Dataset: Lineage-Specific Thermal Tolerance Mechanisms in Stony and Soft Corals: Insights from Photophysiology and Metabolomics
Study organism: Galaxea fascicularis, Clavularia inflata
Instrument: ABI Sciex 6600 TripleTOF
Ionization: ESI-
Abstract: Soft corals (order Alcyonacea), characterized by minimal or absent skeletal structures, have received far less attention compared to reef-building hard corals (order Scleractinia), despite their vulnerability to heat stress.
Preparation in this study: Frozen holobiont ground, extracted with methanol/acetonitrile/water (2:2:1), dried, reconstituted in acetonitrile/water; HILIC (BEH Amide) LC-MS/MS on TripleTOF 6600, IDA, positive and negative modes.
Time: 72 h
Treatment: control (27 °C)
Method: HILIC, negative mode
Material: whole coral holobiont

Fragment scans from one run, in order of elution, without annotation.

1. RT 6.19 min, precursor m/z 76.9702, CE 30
59.9686 100
76.9705 56

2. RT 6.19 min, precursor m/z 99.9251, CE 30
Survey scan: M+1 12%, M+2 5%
60.0212 100

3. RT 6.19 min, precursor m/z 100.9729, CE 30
56.9982 24
60.9940 100

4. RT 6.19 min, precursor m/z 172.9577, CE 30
76.9697 15
136.9360 100
154.9503 28

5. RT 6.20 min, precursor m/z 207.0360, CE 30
41.9984 26
100.9729 41
150.0162 100
167.0316 26
167.0470 13

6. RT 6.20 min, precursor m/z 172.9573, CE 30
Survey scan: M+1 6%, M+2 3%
76.9690 11
136.9362 100
154.9528 5

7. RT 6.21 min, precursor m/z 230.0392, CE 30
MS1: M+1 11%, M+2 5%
61.9882 100
109.0407 3
127.0506 8
145.0677 6

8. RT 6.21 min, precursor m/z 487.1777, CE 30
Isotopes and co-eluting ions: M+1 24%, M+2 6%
89.0219 2
101.0226 7
127.0534 7
128.0370 4
131.0353 3
143.0361 3
145.0621 100
161.0452 5
179.0519 5
443.1961 6
457.2763 3

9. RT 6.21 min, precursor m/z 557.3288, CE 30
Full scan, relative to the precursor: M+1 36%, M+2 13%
522.2853 100
522.3169 29
539.3225 28

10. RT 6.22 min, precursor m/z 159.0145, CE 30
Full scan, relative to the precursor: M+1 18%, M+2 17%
59.0135 100

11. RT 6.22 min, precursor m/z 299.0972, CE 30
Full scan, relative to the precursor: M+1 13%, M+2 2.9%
42.0006 8
59.0120 7
95.0257 13
109.0453 5
113.0354 41
114.0178 18
126.0539 8
127.0500 38
128.0398 13
131.0476 100
145.0622 59
153.0258 3
216.9969 7

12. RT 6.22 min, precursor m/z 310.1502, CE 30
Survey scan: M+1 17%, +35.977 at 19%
43.0203 9
59.0149 94
72.9941 24
73.0300 5
88.0765 5
147.0298 26
236.1107 100

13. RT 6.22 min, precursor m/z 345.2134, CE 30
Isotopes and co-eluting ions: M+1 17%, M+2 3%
75.0109 38
145.1016 42
153.1031 43
169.1036 23
214.1967 51
271.2110 100
315.2186 46

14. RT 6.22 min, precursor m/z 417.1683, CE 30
59.0160 39
113.0370 11
228.9259 76
273.0026 100
373.1643 19

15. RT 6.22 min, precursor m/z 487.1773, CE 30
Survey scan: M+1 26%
89.0246 3
101.0244 3
127.0523 7
145.0616 100
161.0442 6
179.0527 9
221.0670 5
443.2660 2
457.2812 5

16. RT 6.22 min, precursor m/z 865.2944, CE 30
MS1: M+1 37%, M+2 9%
719.1957 24
719.2261 100

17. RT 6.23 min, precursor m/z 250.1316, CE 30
61.9935 33
109.0423 43
145.0551 75
145.0648 100

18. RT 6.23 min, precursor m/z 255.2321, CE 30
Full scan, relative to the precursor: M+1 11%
255.2321 100

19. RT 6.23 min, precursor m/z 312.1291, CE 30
43.0198 3
45.0003 5
60.9925 15
72.9937 100
91.0371 10
147.0263 76
191.0523 29
220.0837 5
235.1140 3
250.1299 5

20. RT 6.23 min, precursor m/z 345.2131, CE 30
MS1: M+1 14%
123.0899 24
130.0884 24
145.0919 77
158.1235 100
169.0972 41
214.1967 31

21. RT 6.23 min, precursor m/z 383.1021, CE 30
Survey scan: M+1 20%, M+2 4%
97.0412 7
111.0118 32
113.0194 60
124.0109 8
127.0311 26
134.0490 66
139.0287 18
141.0189 54
174.0046 50
182.0715 41
197.0921 32
241.0779 100
241.0877 24

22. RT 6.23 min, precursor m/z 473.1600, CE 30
101.0255 6
113.0334 12
131.0462 100
161.0461 6
161.0516 3
221.0716 6

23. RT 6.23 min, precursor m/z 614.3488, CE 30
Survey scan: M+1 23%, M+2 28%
570.2841 3
570.3301 51
597.3183 5
614.3524 100

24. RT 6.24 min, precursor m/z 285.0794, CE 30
42.0015 15
113.0343 100
131.0473 54

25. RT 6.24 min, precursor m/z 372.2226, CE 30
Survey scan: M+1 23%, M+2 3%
129.1036 10
145.0970 100
186.0956 12
355.2040 25

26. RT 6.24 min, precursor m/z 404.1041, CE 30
61.9884 100
258.1483 24
258.1757 7
259.1259 7

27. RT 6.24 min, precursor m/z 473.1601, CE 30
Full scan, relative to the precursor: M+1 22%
101.0225 2
113.0358 6
114.0203 3
131.0462 100
221.0655 3

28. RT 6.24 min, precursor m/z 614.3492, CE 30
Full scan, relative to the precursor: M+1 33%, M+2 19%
570.2948 5
570.3299 100
570.3690 8
597.3221 5

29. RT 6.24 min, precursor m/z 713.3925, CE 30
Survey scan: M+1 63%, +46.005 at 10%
678.3546 5
695.3845 24
696.3834 5
713.3964 100

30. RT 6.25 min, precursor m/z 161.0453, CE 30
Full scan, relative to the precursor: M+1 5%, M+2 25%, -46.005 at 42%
59.0155 100

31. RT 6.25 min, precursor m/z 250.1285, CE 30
104.0340 70
127.0502 33
128.0388 100

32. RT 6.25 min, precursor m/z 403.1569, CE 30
114.0197 10
130.0635 43
258.1047 50
258.1246 100
288.1242 63
403.1565 12

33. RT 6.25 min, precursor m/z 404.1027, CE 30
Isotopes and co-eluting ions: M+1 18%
61.9883 100
145.0595 2
145.0941 14
172.1429 3
258.1384 11
258.1509 5
259.1202 3

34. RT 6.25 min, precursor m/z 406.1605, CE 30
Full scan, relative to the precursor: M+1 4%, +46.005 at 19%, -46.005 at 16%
59.0160 28
61.9858 29
129.0558 10
332.1201 100
362.1236 70

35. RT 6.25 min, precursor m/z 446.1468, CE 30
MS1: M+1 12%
73.0261 3
74.0291 5
101.0260 13
104.0357 100
145.0966 19
168.0479 12
179.0536 4
210.0693 23
221.0854 14
271.2169 26
372.2150 49
402.2253 54

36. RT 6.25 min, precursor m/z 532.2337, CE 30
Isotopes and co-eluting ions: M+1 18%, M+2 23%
458.2843 81
488.2208 12
502.2233 36
532.2385 100

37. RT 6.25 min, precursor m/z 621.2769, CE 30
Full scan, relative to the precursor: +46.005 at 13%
568.2662 72
599.2563 25
621.2682 100

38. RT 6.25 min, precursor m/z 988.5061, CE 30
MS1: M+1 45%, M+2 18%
970.4982 4
988.5079 100

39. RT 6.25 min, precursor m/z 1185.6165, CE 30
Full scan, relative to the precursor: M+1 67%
1141.9518 10
1185.6158 100

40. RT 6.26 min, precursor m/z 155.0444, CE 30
59.0145 100
76.9700 6

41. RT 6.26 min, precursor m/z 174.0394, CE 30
84.0388 21
88.0405 54
102.0547 8
137.9405 100

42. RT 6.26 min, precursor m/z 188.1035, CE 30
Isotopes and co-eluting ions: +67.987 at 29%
145.0959 100

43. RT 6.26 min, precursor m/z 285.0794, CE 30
114.0207 100
131.0474 48
145.0612 100

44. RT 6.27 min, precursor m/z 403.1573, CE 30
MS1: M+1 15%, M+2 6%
59.0135 15
89.0262 5
144.0784 17
258.1135 100
288.1366 49
373.2297 9
403.1530 67

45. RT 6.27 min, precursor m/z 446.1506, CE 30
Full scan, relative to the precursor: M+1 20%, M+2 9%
104.0350 79
221.0625 13
372.2325 100
416.1848 88

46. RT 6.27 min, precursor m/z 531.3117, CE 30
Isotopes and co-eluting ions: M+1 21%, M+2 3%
197.1358 10
443.2525 5
457.2854 100
487.2642 11
487.2809 30
501.2348 22
501.3008 28
513.2891 22
531.3106 74

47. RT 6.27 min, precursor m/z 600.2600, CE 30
145.0992 16
258.1445 100
258.1576 14
258.1834 31
556.2924 40
556.3162 20
570.3314 31

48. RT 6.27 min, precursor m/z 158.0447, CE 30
61.9883 100

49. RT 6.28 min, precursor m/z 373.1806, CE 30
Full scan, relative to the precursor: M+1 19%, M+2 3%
96.0073 4
110.0169 19
131.0859 8
166.0818 14
173.1023 22
201.1364 52
273.9927 12
287.1324 19
329.1567 100

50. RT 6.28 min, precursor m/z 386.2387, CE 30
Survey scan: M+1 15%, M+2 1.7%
61.9875 37
145.0950 100
152.0701 15
229.1683 9
342.2364 66

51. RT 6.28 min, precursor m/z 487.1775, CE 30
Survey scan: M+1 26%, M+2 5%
101.0233 3
127.0504 4
145.0614 100
161.0439 5
